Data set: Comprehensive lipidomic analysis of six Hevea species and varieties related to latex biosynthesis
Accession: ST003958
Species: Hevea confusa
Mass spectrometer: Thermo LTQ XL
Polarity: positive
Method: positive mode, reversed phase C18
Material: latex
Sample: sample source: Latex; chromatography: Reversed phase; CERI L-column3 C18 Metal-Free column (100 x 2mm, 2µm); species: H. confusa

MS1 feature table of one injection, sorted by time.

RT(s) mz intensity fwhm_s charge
1326 778.7 3.5e4 16 1
1326 755.6 1.2e4 16 1
1330 670.6 2.8e4 16 1
1330 704.6 2.0e4 16 1
1330 882.7 1.8e4 20 -
1330 710.7 1.0e4 16 -
1334 682.6 6.0e4 16 1
1334 859.6 2.6e4 16 -
1334 355.1 2.2e4 28 1
1334 832.2 2.1e4 16 1
1334 854.7 2.0e4 16 1
1334 872.7 1.7e4 20 1
1334 894.7 1.4e4 16 -
1334 415.1 1.0e4 16 -
1334 697.2 1.0e4 203 -
1342 880.7 5.2e4 16 1
1342 902.7 4.8e4 16 1
1342 925.8 1.8e4 16 1
1342 918.7 1.5e4 16 -
1342 397.4 1.3e4 24 -
1346 889.7 2.5e4 16 1
1346 912.7 1.8e4 16 1
1346 812.7 1.4e4 16 -
1346 905.6 1.1e4 20 -
1346 867.7 1.1e4 16 -
1350 570.4 3.0e4 16 -
1350 809.6 1.5e4 25 -
1350 807.2 1.2e4 143 1
1350 784.7 1.1e4 25 1
1358 1220.9 4.7e4 16 1
1358 1225.8 4.2e4 16 1
1358 970.8 3.9e4 16 1
1358 942.8 3.4e4 16 1
1358 854.7 2.6e4 16 -
1358 859.6 2.6e4 16 1
1358 645.5 1.8e4 16 -
1358 605.5 1.2e4 25 -
1358 875.6 1.0e4 41 1
1362 684.6 1.2e5 16 1
1362 706.6 4.3e4 16 1
1362 666.6 1.9e4 16 -
1362 1003.3 9.4e3 147 1
1367 696.6 1.5e4 16 1
1371 856.7 1.4e5 20 -
1375 861.7 3.3e5 20 1
1375 884.7 2.3e5 20 1
1375 857.7 1.9e5 20 1
1375 877.6 1.1e5 20 1
1375 878.6 7.2e4 20 1
1375 397.4 6.7e4 20 1
1375 1251.9 1.3e4 33 -
1375 1255.8 1.2e4 16 1
1379 727.5 1.7e4 16 1
1379 1010.4 1.1e4 85 1
1383 906.3 3.5e4 16 1
1383 429.1 1.7e4 24 -
1387 904.7 5.6e4 21 1
1387 882.7 5.0e4 21 1
1387 1072.8 2.5e4 16 1
1387 927.8 1.5e4 16 -
1387 920.7 1.4e4 21 -
1387 1078.8 1.2e4 16 -
1391 1196.9 4.3e4 16 1
1391 1201.8 4.3e4 16 1
1395 647.4 1.3e5 16 1
1395 835.6 1.5e4 21 -
1399 1227.8 1.3e5 15 1
1399 1222.9 1.2e5 18 1
1403 647.4 3.2e5 14 1
1403 648.5 1.4e5 14 -
1403 647.7 6.9e4 14 1
1403 647.2 3.4e4 18 1
1403 648.2 3.0e4 14 -
1406 647.5 2.8e7 10 1
1406 648.5 8.9e4 10 -
1406 647.7 8.9e4 14 1
1406 648.5 8.8e4 14 -
1406 647.7 8.1e4 10 1
1406 647.7 8.0e4 10 1
1406 648.5 7.8e4 14 -
1406 648.6 7.2e4 14 -
1406 648.5 7.1e4 14 -
1406 648.4 7.0e4 18 -
1406 347.2 6.5e4 18 -
1406 648.6 6.3e4 10 -
1406 647.7 6.3e4 18 1
1406 647.7 6.1e4 10 -
1406 648.6 5.9e4 10 -
1406 647.8 5.8e4 14 -
1406 647.8 5.7e4 14 -
1406 647.7 5.5e4 21 -
1406 1129.9 5.3e4 14 -
1406 647.2 4.9e4 18 1
1406 647.2 4.9e4 18 1
1406 591.4 4.7e4 14 -
1406 647.2 4.0e4 18 1
1406 647.8 4.0e4 14 -
1406 459.3 3.9e4 14 -
1406 647.2 3.9e4 18 1
1406 355.2 3.9e4 14 -
